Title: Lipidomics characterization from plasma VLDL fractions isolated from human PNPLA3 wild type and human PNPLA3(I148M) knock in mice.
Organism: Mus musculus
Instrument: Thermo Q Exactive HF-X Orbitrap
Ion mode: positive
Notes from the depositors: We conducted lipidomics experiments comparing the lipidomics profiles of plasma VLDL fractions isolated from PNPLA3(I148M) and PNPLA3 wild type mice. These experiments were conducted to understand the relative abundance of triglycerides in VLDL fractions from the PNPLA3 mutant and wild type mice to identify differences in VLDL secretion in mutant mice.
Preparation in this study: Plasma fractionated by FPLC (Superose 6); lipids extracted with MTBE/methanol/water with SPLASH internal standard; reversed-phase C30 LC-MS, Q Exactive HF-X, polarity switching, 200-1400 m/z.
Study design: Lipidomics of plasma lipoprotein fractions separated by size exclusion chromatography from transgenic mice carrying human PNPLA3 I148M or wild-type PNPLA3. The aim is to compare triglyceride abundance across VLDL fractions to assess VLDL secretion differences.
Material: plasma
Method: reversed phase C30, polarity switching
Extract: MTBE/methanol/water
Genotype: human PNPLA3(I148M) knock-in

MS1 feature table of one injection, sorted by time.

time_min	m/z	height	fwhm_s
25.30	309.2281	3.1e5	11
25.30	369.2979	3.0e5	82
25.30	457.2773	2.7e5	94
25.30	331.2092	2.7e5	29
25.30	343.2243	2.6e5	133
25.30	425.2873	2.5e5	130
25.30	279.1438	2.4e5	134
25.30	248.1120	2.1e5	134
25.30	320.1464	1.8e5	7
25.30	369.2612	1.6e5	9
25.32	399.3084	9.5e5	10
25.32	213.0870	8.8e5	5
25.32	253.1272	8.6e5	138
25.32	226.1913	7.2e5	8
25.32	443.3346	5.8e5	9
25.32	243.1816	5.7e5	31
25.32	221.1010	4.8e5	11
25.32	277.1404	4.5e5	23
25.32	385.2926	4.1e5	11
25.32	249.1336	3.7e5	11
25.32	231.1352	3.4e5	24
25.32	248.0454	3.1e5	104
25.32	281.1597	2.7e5	18
25.32	429.3190	2.6e5	10
25.32	311.2077	2.4e5	10
25.32	251.1252	2.3e5	25
25.32	271.1765	2.3e5	14
25.32	316.1720	2.3e5	3
25.32	341.1569	2.2e5	149
25.32	230.1014	1.7e5	5
25.33	251.1115	8.6e5	17
25.33	311.1442	6.5e5	7
25.33	255.1815	6.5e5	30
25.33	231.1452	6.5e5	11
25.33	241.0957	6.0e5	11
25.33	283.1761	5.6e5	12
25.33	279.1816	5.4e5	16
25.33	214.1299	5.1e5	14
25.33	243.1453	4.6e5	43
25.33	295.2492	4.6e5	13
25.33	235.1184	4.2e5	11
25.33	255.0751	4.1e5	25
25.33	210.1603	4.0e5	7
25.33	267.1565	3.8e5	16
25.33	240.1081	3.7e5	9
25.33	293.2698	2.9e5	15
25.33	297.1920	2.6e5	12
25.33	413.3238	2.5e5	8
25.33	212.1758	2.4e5	55
25.33	276.1568	2.4e5	14
25.33	285.1922	2.3e5	23
25.33	322.1619	2.3e5	10
25.33	280.1389	2.2e5	6
25.33	299.1722	1.7e5	7
25.33	204.1241	1.7e5	22
25.35	279.2179	9.3e5	12
25.35	329.1931	8.8e5	8
25.35	301.1617	8.0e5	8
25.35	289.1614	7.6e5	6
25.35	265.2022	7.1e5	14
25.35	261.1310	5.5e5	39
25.35	277.2386	5.5e5	17
25.35	361.2328	5.2e5	10
25.35	268.1767	4.9e5	14
25.35	222.1351	4.4e5	18
25.35	254.1244	4.3e5	20
25.35	244.1405	4.2e5	10
25.35	258.1562	4.2e5	9
25.35	296.1331	3.9e5	7
25.35	381.2241	3.3e5	10
25.35	330.1882	3.3e5	6
25.35	210.1431	3.3e5	8
25.35	293.1971	3.1e5	14
25.35	387.2107	3.0e5	4
25.35	218.1264	2.8e5	7
25.35	255.1450	2.7e5	13
25.35	282.1176	2.6e5	95
25.35	232.1546	2.6e5	145
25.35	243.0914	2.5e5	17
25.35	395.2398	2.4e5	5
25.35	335.1440	2.4e5	6
25.35	257.0704	2.2e5	4
25.35	343.2342	2.0e5	8
25.35	278.1602	2.0e5	88
25.35	285.1555	1.7e5	9
25.36	265.1659	8.2e5	7
25.36	365.2044	8.1e5	6
25.36	294.9388	7.8e5	6
25.36	269.1606	7.2e5	11
25.36	362.9261	6.9e5	5
25.36	313.1615	6.3e5	8
25.36	257.1607	5.5e5	11
25.36	260.1353	5.4e5	9
25.36	270.1560	4.7e5	10
25.36	430.9138	4.6e5	5
25.36	282.1558	4.4e5	7
25.36	295.2130	4.4e5	15
25.36	274.1508	3.9e5	9
25.36	236.1508	3.8e5	14
25.36	307.1764	3.4e5	7
25.36	213.2073	3.4e5	11
25.36	267.1444	3.3e5	8
25.36	369.2244	3.0e5	10
25.36	266.1238	3.0e5	10
25.36	277.1659	2.9e5	10
25.36	295.1511	2.8e5	32
25.36	343.2091	2.8e5	8
25.36	370.1831	2.8e5	6
25.36	393.1989	2.8e5	8
25.36	276.1452	2.7e5	5
25.36	321.1920	2.6e5	4
25.36	377.2044	2.5e5	11
25.36	307.2491	2.5e5	189
25.36	238.1297	2.5e5	10
25.36	399.2101	2.4e5	7
25.36	342.1878	2.3e5	5
25.36	276.1817	2.2e5	10
25.36	265.1322	2.1e5	8
25.36	208.1445	2.1e5	19
25.36	305.1573	2.1e5	25
25.36	294.1924	2.1e5	11
25.36	262.1660	1.9e5	26
25.36	242.1248	1.7e5	16
25.38	285.1668	9.9e5	11
25.38	268.1403	9.4e5	7
25.38	323.1453	9.3e5	8
25.38	313.1979	7.6e5	15
25.38	249.1708	7.5e5	11
25.38	335.2186	7.3e5	11
25.38	367.2087	6.8e5	6
25.38	226.1302	6.4e5	9
25.38	349.2343	5.3e5	11
25.38	317.1568	5.1e5	11
25.38	429.2208	4.9e5	5
25.38	269.1972	4.8e5	22
25.38	355.2087	4.6e5	7
25.38	272.9443	4.5e5	6
25.38	288.9219	4.4e5	9
25.38	395.2151	4.2e5	6
25.38	365.1931	4.2e5	6
25.38	228.1457	4.1e5	25
25.38	329.1567	3.8e5	7
25.38	401.2263	3.7e5	5
25.38	345.2397	3.6e5	11
25.38	295.9565	3.5e5	6
25.38	349.2096	3.5e5	7
25.38	219.1605	3.5e5	13
25.38	280.1765	3.3e5	13
25.38	250.1662	3.3e5	12
25.38	233.1396	3.3e5	13
25.38	266.1610	3.1e5	10
25.38	437.2254	3.0e5	4
25.38	372.1990	3.0e5	4
25.38	338.1930	3.0e5	9
25.38	377.2294	3.0e5	5
25.38	263.1492	2.8e5	183
25.38	319.1875	2.8e5	14
25.38	282.1923	2.7e5	23
25.38	256.1403	2.7e5	9
25.38	363.2501	2.6e5	19
25.38	220.1193	2.6e5	11
25.38	291.2179	2.5e5	26
25.38	241.0696	2.4e5	8
25.38	297.2285	2.3e5	13
25.38	340.1724	2.3e5	5
25.38	283.1513	2.2e5	10
25.38	265.1408	2.2e5	18
25.38	263.2230	1.9e5	11
25.38	252.1088	1.9e5	12
25.38	427.2051	1.9e5	5
25.38	391.2449	1.9e5	4
25.39	215.1140	9.8e5	10
25.39	293.1719	9.3e5	14
25.39	269.1720	8.8e5	27
25.39	297.1667	8.6e5	8
25.39	205.1700	8.0e5	7
25.39	353.2295	7.8e5	20
25.39	212.1519	7.0e5	6
25.39	351.1770	6.9e5	7
25.39	309.1667	6.9e5	6
25.39	252.1817	6.6e5	14
25.39	295.2239	6.3e5	16
25.39	413.2260	6.3e5	6
25.39	443.2368	6.2e5	4
25.39	453.2200	6.2e5	6
25.39	283.2128	6.0e5	14
25.39	243.1113	5.8e5	33
25.39	427.2416	5.6e5	6
25.39	363.2251	5.6e5	7
25.39	425.2258	5.4e5	7
25.39	303.1564	5.2e5	7
25.39	321.1662	5.2e5	9
25.39	263.1867	5.2e5	14
25.39	351.2500	5.1e5	11
25.39	455.2353	5.0e5	8
25.39	351.2138	4.9e5	9
25.39	382.1830	4.5e5	6
25.39	439.2045	4.0e5	6
25.39	220.9347	4.0e5	7
25.39	439.2411	4.0e5	7
25.39	248.1506	3.9e5	9
25.39	356.2035	3.7e5	8
25.39	357.1881	3.6e5	9
25.39	210.1350	3.6e5	6
25.39	336.1776	3.6e5	9
25.39	321.2396	3.6e5	28
25.39	354.1884	3.5e5	8
25.39	347.2190	3.5e5	9
25.39	233.0785	3.4e5	157
25.39	204.9571	3.3e5	4
25.39	277.2022	3.2e5	22
25.39	262.1295	3.2e5	4
25.39	411.2100	3.1e5	5
25.39	233.1760	3.1e5	11
25.39	250.1295	3.1e5	14
25.39	349.1979	3.1e5	10
25.39	289.1163	3.0e5	27
25.39	278.1975	3.0e5	6
25.39	307.2128	3.0e5	13
25.39	384.1989	2.9e5	5
25.39	309.2396	2.9e5	25
25.39	417.2205	2.6e5	3
25.39	397.2312	2.5e5	6
25.39	358.1832	2.5e5	4
25.39	305.1969	2.5e5	11
25.39	247.1917	2.5e5	9
25.39	245.1071	2.5e5	22
25.39	451.2035	2.4e5	5
25.39	423.2094	2.4e5	5
25.39	469.2519	2.4e5	5
25.39	224.8059	2.3e5	74
25.39	340.2089	2.3e5	17
25.39	205.1085	2.3e5	8
25.39	291.1812	2.3e5	7
25.39	319.2604	2.2e5	13
25.39	423.2461	2.2e5	7
25.39	346.1622	2.1e5	4
25.39	333.1659	2.0e5	12
25.39	380.2038	2.0e5	4
25.39	379.2451	1.9e5	13
25.39	289.1771	1.7e5	17
25.39	445.2153	1.7e5	4
25.39	257.0906	1.7e5	20
25.39	280.2132	1.6e5	22
25.40	265.2134	9.9e5	9
25.40	321.2031	9.4e5	9
25.40	379.2200	6.2e5	8
25.40	279.1927	5.3e5	22
25.40	368.2036	4.2e5	7
25.40	467.2360	4.1e5	5
25.40	247.1554	4.0e5	11
25.40	331.2239	3.8e5	13
25.40	307.1502	3.6e5	12
25.40	279.1564	3.6e5	23
25.40	441.2202	3.5e5	10
25.40	333.2031	3.5e5	9
25.40	412.3183	3.5e5	9
25.40	381.2360	3.3e5	7
25.40	291.1926	3.2e5	16
25.40	261.1710	3.2e5	16
25.40	249.2074	3.1e5	11
25.40	230.1864	3.1e5	11
25.40	305.2446	3.0e5	15
25.40	308.1827	2.8e5	13
25.40	335.1822	2.8e5	11
25.40	324.1776	2.6e5	12
25.40	327.2137	2.3e5	29
25.40	273.0854	2.2e5	13
25.40	383.2152	2.2e5	7
25.40	348.1775	2.2e5	8
25.40	289.2385	2.2e5	18
25.40	334.1983	2.1e5	7
25.40	373.3073	1.9e5	11
25.40	367.2202	1.9e5	27
25.40	366.1881	1.8e5	9
25.42	253.1770	9.6e5	10
25.42	246.1014	8.6e5	10
25.42	283.1875	8.5e5	13
25.42	362.1508	8.3e5	28
25.42	213.1709	7.8e5	18
25.42	265.1771	6.9e5	12
25.42	249.1547	6.7e5	10
25.42	307.1876	6.6e5	11
25.42	210.1734	6.6e5	7
25.42	409.2310	4.7e5	6
25.42	242.1724	3.9e5	9
25.42	266.1975	3.7e5	19
25.42	307.2240	3.6e5	31
25.42	352.2087	3.5e5	10
25.42	305.1718	3.2e5	13
25.42	322.1980	3.2e5	11
25.42	365.2292	2.9e5	13
25.42	263.1614	2.9e5	10
25.42	421.2304	2.9e5	4
25.42	339.2616	2.9e5	11
25.42	393.2359	2.7e5	8
25.42	363.2134	2.6e5	13
25.42	264.1817	2.6e5	12
25.42	303.1926	2.5e5	9
25.42	366.2247	2.4e5	5
25.42	387.3230	2.3e5	13
25.42	292.2129	2.3e5	12
25.42	277.1770	2.1e5	14
25.42	392.9938	2.0e5	9
25.42	320.1829	2.0e5	10
25.42	303.2541	2.0e5	19
25.42	317.1936	2.0e5	38
25.42	407.2516	1.9e5	4
25.42	401.3023	1.8e5	26
25.42	269.0645	1.6e5	8
25.43	319.2238	6.1e5	14
25.43	281.2335	5.5e5	17
25.43	269.2334	4.3e5	11
25.43	367.2451	4.2e5	14
25.43	291.1560	4.1e5	12
25.43	242.1976	4.0e5	11
25.43	301.2233	3.7e5	11
25.43	403.3180	3.6e5	9
25.43	232.1204	2.5e5	11
25.43	220.1556	2.5e5	9
25.43	350.1933	2.4e5	9
25.43	317.2083	2.3e5	17
25.43	281.2081	2.3e5	17
25.43	243.0194	2.0e5	17
25.43	251.1979	1.9e5	9
25.43	259.0699	1.9e5	16
25.43	317.2445	1.9e5	11
25.43	270.1923	1.5e5	17
25.45	261.0657	8.1e5	11
25.45	398.3026	5.7e5	11
25.45	211.0928	5.2e5	18
25.45	256.0872	3.3e5	10
25.45	216.1456	2.6e5	29
25.45	268.2129	2.3e5	6
25.45	339.2503	2.1e5	36
25.46	225.1460	8.8e5	12
25.46	347.2301	4.9e5	9
25.46	229.1659	4.6e5	27
25.46	347.2552	4.3e5	14
25.46	234.1348	3.2e5	15
25.46	201.1711	2.8e5	28
25.46	573.9002	2.8e5	10
25.48	215.1616	8.1e5	12
25.48	293.2083	5.3e5	23
25.48	235.1917	5.2e5	18
25.48	240.1823	3.3e5	25
25.48	273.1921	3.1e5	21
25.48	341.2297	2.4e5	40
25.48	289.2021	2.2e5	16
25.48	254.1975	1.8e5	20
25.48	363.1542	1.7e5	16
25.49	292.1515	4.3e5	11
25.49	305.2083	3.5e5	18
25.49	259.1875	3.4e5	14
25.49	349.2709	3.4e5	12
25.49	325.2344	2.8e5	26
25.49	257.1971	2.6e5	14
25.49	204.1243	1.8e5	16
25.49	204.0882	1.6e5	10
25.51	271.1876	8.6e5	34
25.51	249.1459	7.5e5	18
25.51	311.2187	5.1e5	21
25.51	314.1525	4.8e5	14
25.51	316.1508	2.5e5	17
25.51	355.2451	2.3e5	12
25.52	221.1762	9.6e5	21
25.52	335.2552	7.2e5	19
25.52	230.1613	2.4e5	16
25.52	360.1580	2.2e5	14
25.52	383.2516	2.1e5	13
25.52	225.1879	1.6e5	13
25.54	253.1407	5.2e5	174
25.54	225.1607	4.2e5	14
25.54	275.1614	4.1e5	24
25.55	203.1504	8.7e5	27
25.55	217.1659	2.4e5	25
25.55	225.1104	1.7e5	11
25.57	225.1542	1.8e5	11
25.60	226.1679	1.0e6	15
25.60	285.2032	2.2e5	24
25.61	302.1932	2.5e5	18
25.61	214.1664	1.5e5	22
25.62	288.1778	3.7e5	18
25.62	314.1932	1.7e5	19
25.64	359.2151	2.3e5	13
25.65	294.1672	3.2e5	17
25.65	301.1979	2.0e5	19
25.65	248.1616	1.7e5	16
25.69	248.1507	4.0e5	20
25.69	247.0497	2.1e5	32
25.70	287.1825	5.8e5	25
25.70	228.0736	1.8e5	23
25.73	250.1038	1.7e5	19
25.75	218.0715	4.8e5	22
25.75	248.1058	3.6e5	19
25.75	242.1613	3.4e5	42
25.75	294.1111	3.2e5	20
25.75	220.0697	2.3e5	18
25.75	399.2447	2.0e5	15
25.78	227.0905	4.1e5	23
25.78	758.5696	1.6e5	30
25.79	245.0544	4.3e5	31
25.79	296.9707	2.5e5	26
25.79	316.0017	2.2e5	24
25.81	351.1285	2.5e5	25
25.82	323.9315	1.9e5	34
25.91	225.0656	2.2e5	45
25.97	223.0701	4.9e5	44
26.41	417.1756	1.9e5	50
26.67	242.0349	5.8e5	4
26.67	261.0659	3.2e5	4
26.67	256.0869	2.0e5	4
